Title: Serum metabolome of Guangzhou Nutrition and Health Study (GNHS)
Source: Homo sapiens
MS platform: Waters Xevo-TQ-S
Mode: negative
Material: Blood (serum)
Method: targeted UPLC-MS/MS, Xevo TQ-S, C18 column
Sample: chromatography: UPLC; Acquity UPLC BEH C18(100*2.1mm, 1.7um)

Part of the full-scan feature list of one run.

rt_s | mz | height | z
495 | 546.200 | 4.5e4 | -
501 | 360.400 | 2.3e6 | -
501 | 357.400 | 9.9e5 | -
504 | 546.200 | 1.2e5 | -
514 | 357.400 | 5.5e3 | -
514 | 360.400 | 1.1e3 | -
517 | 357.400 | 1.1e3 | -
519 | 360.400 | 7.9e3 | -
521 | 546.200 | 6.7e4 | -
523 | 542.200 | 1.7e4 | -
528 | 546.200 | 1.9e5 | -
538 | 357.400 | 2.0e4 | -
548 | 357.400 | 1.1e4 | -
551 | 546.200 | 6.3e5 | -
551 | 546.200 | 5.4e5 | -
556 | 546.200 | 4.2e5 | -
559 | 542.200 | 3.1e4 | -
562 | 546.200 | 5.7e5 | -
568 | 546.200 | 1.2e6 | -
570 | 546.200 | 8.8e5 | -
583 | 360.400 | 1.5e6 | -
583 | 357.400 | 5.2e5 | -
589 | 542.200 | 4.8e3 | -
593 | 542.200 | 4.0e3 | -
600 | 357.400 | 3.6e5 | -
601 | 546.200 | 2.1e5 | -
605 | 542.200 | 1.4e4 | -
606 | 546.200 | 2.2e5 | -
607 | 360.400 | 1.1e3 | -
609 | 360.400 | 6.6e2 | -
619 | 542.200 | 1.1e6 | -
619 | 546.200 | 1.4e5 | -
621 | 546.200 | 7.8e4 | -
623 | 546.200 | 2.0e5 | -
624 | 546.200 | 3.4e5 | -
624 | 357.400 | 3.8e3 | -
625 | 546.200 | 2.5e5 | -
634 | 542.200 | 2.3e3 | -
641 | 360.400 | 1.2e3 | -
648 | 546.200 | 1.7e5 | -
